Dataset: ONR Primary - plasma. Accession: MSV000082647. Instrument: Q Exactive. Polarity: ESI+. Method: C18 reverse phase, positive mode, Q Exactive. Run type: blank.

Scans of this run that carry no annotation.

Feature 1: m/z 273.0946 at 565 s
#peak_mz,Relative
111.1459,6
124.0874,6
155.0944,7
156.0422,11
163.8955,7
167.9734,7
167.9927,6
208.1804,7
273.0940,100

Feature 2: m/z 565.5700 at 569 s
#peak_mz,Relative
200.8811,5
203.1091,5
221.1630,5
281.2950,26
282.2788,100
283.2812,8
299.3042,24
309.3254,22
310.3096,76
311.3132,7
327.3360,11

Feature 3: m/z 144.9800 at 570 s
#peak_mz,Relative
62.9295,21
103.9555,19
121.9661,100
131.9617,2
144.9821,17

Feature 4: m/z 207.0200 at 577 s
#peak_mz,Relative
115.9640,100
116.9723,4
129.9796,3
133.9745,21
138.9799,3
156.9907,21
165.1135,3
165.9909,7
184.0014,9
207.0175,6

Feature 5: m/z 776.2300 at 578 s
#peak_mz,Relative
59.0496,17
73.0471,63
91.0573,81
114.0736,25
149.0450,12
167.0556,39
223.0638,33
225.0430,20
285.0091,59
299.0611,88
355.0700,100
359.0280,49
371.1015,19
429.0902,17

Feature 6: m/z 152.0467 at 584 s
#peak_mz,Relative
78.9990,7
88.0043,94
89.0020,24
95.0121,6
97.0096,27
98.0073,7
100.0145,9
109.0148,5
111.0202,100
112.0179,26
115.9640,20
116.9720,5
133.9746,11
138.9800,9

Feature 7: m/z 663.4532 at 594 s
#peak_mz,Relative
57.0703,32
155.1283,7
165.8276,7
308.3566,8
327.0782,26
383.1412,57
439.2029,66
495.2663,100
496.2676,10
507.7005,8
551.3271,61
569.0229,8
607.3905,29

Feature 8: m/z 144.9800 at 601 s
#peak_mz,Relative
62.9295,23
103.9555,19
121.9661,100
144.9822,17

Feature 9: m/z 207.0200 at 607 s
#peak_mz,Relative
115.9641,100
116.9725,4
129.9796,2
133.9746,20
156.9907,20
165.9909,7
184.0014,9
207.0176,5

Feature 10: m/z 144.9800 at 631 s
#peak_mz,Relative
62.9294,23
103.9554,20
121.9660,100
131.9615,2
144.9820,16

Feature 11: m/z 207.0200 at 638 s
#peak_mz,Relative
115.9640,100
116.9723,5
129.9796,3
133.9746,21
138.9800,2
156.9906,20
165.9909,6
184.0014,8
207.0176,6

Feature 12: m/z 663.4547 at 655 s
#peak_mz,Relative
57.0703,27
70.8966,4
92.9847,5
106.9917,5
180.1250,5
327.0767,26
383.1416,41
439.2037,65
495.2654,100
551.3291,49
607.3911,10

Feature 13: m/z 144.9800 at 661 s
#peak_mz,Relative
62.9294,21
103.9555,20
121.9661,100
131.9616,2
144.9821,17

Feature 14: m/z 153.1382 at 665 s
#peak_mz,Relative
83.0479,25
88.0043,37
89.0020,99
97.0095,14
98.0073,32
100.0145,20
101.0117,14
109.0150,26
111.0202,37
112.0179,100
113.0166,13
116.9720,15
117.9594,21
153.1387,21

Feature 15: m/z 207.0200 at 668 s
#peak_mz,Relative
115.9641,100
116.9725,5
129.9797,3
133.9746,22
138.9800,2
156.9907,23
165.9910,7
184.0015,10
207.0175,6

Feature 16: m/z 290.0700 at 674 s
#peak_mz,Relative
106.1255,5
125.9977,7
163.0171,20
166.9702,12
221.9996,8
258.1067,5
265.0438,39
267.0587,100

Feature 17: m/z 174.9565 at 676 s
#peak_mz,Relative
52.8973,14
70.9673,16
83.0478,17
110.0133,34
131.0242,22
132.0807,32
133.9300,100
151.9408,86
174.9563,25

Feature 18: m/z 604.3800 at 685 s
#peak_mz,Relative
66.0028,8
72.9424,5
87.0442,15
115.9643,24
135.9820,7
167.8545,7
177.1273,100
207.1019,52
263.1647,43
446.5114,8

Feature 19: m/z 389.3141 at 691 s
#peak_mz,Relative
55.0420,4
58.0121,4
115.9641,83
117.9592,8
133.9749,6
156.9906,10
232.8230,6
273.9259,5
291.3097,6
325.9765,9
343.9871,6
389.3136,100

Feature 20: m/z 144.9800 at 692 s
#peak_mz,Relative
62.9294,24
103.9555,22
121.9661,100
131.9617,3
144.9821,17

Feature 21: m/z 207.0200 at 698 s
#peak_mz,Relative
115.9640,100
116.9723,4
129.9796,3
133.9745,22
138.9800,3
156.9906,22
165.9908,7
184.0014,8
207.0176,5

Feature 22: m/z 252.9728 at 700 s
#peak_mz,Relative
83.0855,4
115.9640,100
133.9746,22
140.1103,5
156.9906,19
207.0161,6
229.0151,84
229.9573,11
230.0127,29
231.0128,32
252.9742,7

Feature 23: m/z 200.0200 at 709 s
#peak_mz,Relative
74.0967,4
76.9332,15
90.9767,4
91.0542,9
92.0576,9
115.9641,5
117.9595,100
135.9701,25
153.9588,4
155.9747,10
158.9861,19
177.0083,17
177.9563,11
178.0030,4

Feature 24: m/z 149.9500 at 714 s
#peak_mz,Relative
67.9352,13
77.9989,24
86.0064,14
87.0041,100
94.0119,8
105.9629,11
107.9598,7
109.0225,7
109.0759,7
110.0200,54
113.9636,33
128.0191,12
131.9742,15
140.9513,8
